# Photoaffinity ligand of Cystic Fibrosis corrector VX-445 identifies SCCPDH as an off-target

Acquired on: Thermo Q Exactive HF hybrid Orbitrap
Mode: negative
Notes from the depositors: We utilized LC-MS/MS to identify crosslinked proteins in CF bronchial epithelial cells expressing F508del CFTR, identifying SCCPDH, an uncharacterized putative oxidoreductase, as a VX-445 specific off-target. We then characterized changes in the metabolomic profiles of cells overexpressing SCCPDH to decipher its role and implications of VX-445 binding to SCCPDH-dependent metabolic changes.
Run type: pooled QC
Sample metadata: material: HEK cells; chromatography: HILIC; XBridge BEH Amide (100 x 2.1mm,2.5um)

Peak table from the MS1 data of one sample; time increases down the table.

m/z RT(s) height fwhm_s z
600.781 333 2.2e4 3 -
684.743 333 1.6e4 2 -
145.949 333 2.0e4 4 -
516.819 333 3.4e4 3 -
426.839 333 1.7e4 4 -
232.005 333 3.7e4 4 -
91.030 333 2.1e4 29 -
348.896 334 3.6e4 5 -
432.857 334 2.8e4 4 -
264.935 334 3.3e4 6 -
208.072 334 2.2e4 8 -
148.043 334 9.0e4 5 -
216.031 334 5.3e4 4 -
332.922 337 2.0e4 10 -
162.982 337 1.8e4 32 -
100.933 337 1.6e5 8 -
115.920 337 8.3e4 8 -
144.923 337 6.4e4 9 -
99.926 337 4.4e4 8 -
391.002 337 2.4e4 35 -
101.933 337 2.1e4 8 -
152.986 337 1.9e4 4 -
167.020 339 3.3e4 4 -
192.928 341 4.6e4 26 -
132.867 342 1.1e5 9 -
132.867 343 1.6e5 15 -
136.862 343 5.0e4 7 -
134.864 343 1.2e5 17 -
217.083 344 4.3e4 4 -
102.957 345 3.8e4 25 -
289.102 346 3.6e4 5 1
328.904 348 2.6e4 19 -
190.928 350 7.9e4 28 -
239.903 351 1.8e4 22 -
158.978 352 2.5e4 32 -
164.956 352 1.8e4 28 -
326.904 352 2.5e4 19 -
396.891 353 1.8e4 17 -
384.936 353 1.7e4 16 -
194.924 353 1.9e4 26 -
116.928 353 1.5e5 5 -
394.891 354 2.5e4 17 -
258.916 354 1.8e4 22 -
174.956 355 5.1e4 32 -
116.928 356 1.6e5 3 -
119.946 356 1.7e4 25 -
96.970 358 4.6e4 32 -
117.928 359 2.6e4 28 -
130.992 359 2.5e4 33 -
358.995 359 2.3e4 36 -
307.002 359 2.2e4 36 -
305.023 359 1.9e4 16 -
217.030 360 2.8e4 6 -
303.007 360 1.7e4 34 -
215.033 360 8.3e4 6 -
399.009 360 1.8e4 34 -
383.123 360 7.0e4 3 1
179.056 360 6.7e4 6 -
316.041 360 6.0e4 5 1
116.071 360 5.7e4 6 -
367.003 360 2.1e4 9 -
469.030 360 1.8e4 10 -
286.997 360 1.8e4 32 -
78.959 360 1.8e4 31 -
451.110 360 1.7e4 3 -
209.004 360 2.6e4 31 -
241.010 360 2.8e4 32 -
225.061 360 2.7e4 7 -
238.025 360 2.1e4 4 -
144.991 360 3.3e4 31 -
384.029 360 3.2e4 6 1
171.946 360 2.8e4 9 -
415.021 360 1.7e4 12 -
100.933 361 1.3e5 14 -
231.932 361 8.2e4 6 -
355.020 361 2.7e4 33 -
323.014 361 3.4e4 34 -
341.004 361 3.4e4 35 -
308.998 361 3.2e4 34 -
336.993 361 2.0e4 34 -
291.008 361 3.7e4 33 -
276.992 361 2.5e4 35 -
387.026 361 2.0e4 12 -
301.012 361 1.8e4 10 -
418.997 361 1.7e4 33 -
146.965 361 5.5e4 24 -
273.017 361 2.6e4 32 -
351.009 361 2.4e4 34 -
152.996 361 2.3e4 32 -
319.002 361 2.3e4 34 -
146.987 361 2.3e4 10 -
187.941 361 2.1e4 6 -
262.002 361 2.0e4 6 -
184.059 361 2.0e4 7 -
333.018 361 1.9e4 11 -
222.999 361 1.7e4 36 -
124.121 361 9.2e4 5 -
194.988 361 1.9e4 33 -
92.996 361 5.6e4 31 -
259.001 361 3.6e4 33 -
192.109 361 2.8e4 6 -
226.995 361 2.7e4 33 -
176.997 361 2.7e4 10 -
188.997 361 2.2e4 35 -
128.996 361 1.8e4 12 -
192.988 361 1.7e4 33 -
270.052 362 2.5e4 5 -
170.987 362 3.1e4 31 -
231.062 362 2.6e4 4 -
337.029 362 1.8e4 11 -
383.015 363 2.0e4 33 -
174.001 363 1.8e4 3 -
172.957 364 3.0e4 4 -
157.011 364 2.9e4 3 -
208.072 364 2.0e4 8 -
129.975 364 7.6e4 3 -
328.904 364 2.1e4 2 -
326.903 365 2.0e4 3 -
487.110 365 1.9e4 2 -
371.901 365 1.7e4 4 -
419.123 365 1.6e4 3 -
306.919 365 1.9e4 2 -
462.879 365 1.9e4 3 -
374.907 365 1.7e4 2 -
396.891 365 2.8e4 3 -
630.887 365 2.2e4 3 -
578.870 365 1.8e4 3 -
510.882 365 1.7e4 2 -
442.894 365 1.7e4 3 -
394.891 365 5.1e4 3 -
113.988 366 7.4e4 1 -
711.874 366 1.8e4 4 -
787.848 366 1.7e4 2 -
779.862 367 2.3e4 2 -
698.874 367 1.8e4 2 -
997.824 367 3.0e4 4 -
1031.316 367 2.4e4 3 -
813.856 367 2.0e4 3 -
827.355 367 6.1e4 5 -
895.341 367 5.6e4 4 -
112.980 367 4.9e4 2 -
974.162 367 3.5e4 4 -
72.990 367 1.9e4 6 -
847.850 367 1.8e4 6 -
915.837 367 1.8e4 2 -
945.930 367 1.6e4 4 -
962.831 367 1.5e5 4 1
793.362 367 7.2e4 4 2
861.345 367 6.1e4 4 2
80.544 367 2.1e4 5 -
622.892 367 1.3e5 5 -
1030.818 367 8.6e4 4 -
725.375 367 7.8e4 5 2
691.382 367 7.6e4 5 2
759.369 367 7.4e4 4 2
657.388 367 5.3e4 5 -
1042.488 367 3.3e4 3 -
895.841 367 3.0e4 4 -
906.175 367 1.8e4 2 -
589.902 368 7.4e4 7 1
100.933 368 7.4e4 1 -
963.329 368 4.6e4 3 -
997.322 368 4.1e4 2 -
951.499 368 3.0e4 2 -
929.335 368 5.0e4 3 2
1042.150 368 3.9e4 3 -
827.856 368 3.6e4 4 -
997.162 368 2.5e4 2 -
951.834 368 1.7e4 3 -
522.915 368 3.3e4 6 -
1019.830 368 2.7e4 4 -
974.498 368 2.5e4 3 -
997.495 368 1.7e4 2 -
1019.487 368 5.3e4 3 -
112.689 368 1.7e4 1 -
113.282 368 1.7e4 1 -
974.832 368 2.1e4 2 -
124.007 368 1.5e5 1 -
454.927 368 3.0e4 8 -
181.976 368 2.5e4 3 -
521.981 368 2.5e4 6 -
91.030 368 2.2e4 14 -
1043.172 368 1.6e4 2 -
521.914 369 8.2e4 6 -
861.390 369 7.8e4 4 -
1031.358 369 3.8e4 5 -
827.893 369 3.7e4 2 -
725.410 369 8.4e4 5 -
657.421 369 3.6e4 4 -
100.933 369 8.6e4 1 -
759.905 369 2.6e4 5 2
318.952 369 2.3e4 7 -
963.868 369 2.3e4 3 2
793.898 369 2.0e4 4 -
317.951 369 6.2e4 7 -
623.394 369 3.0e4 5 -
658.891 369 2.5e4 5 -
759.403 369 8.8e4 5 1
827.393 369 8.7e4 5 -
861.884 369 2.0e4 1 -
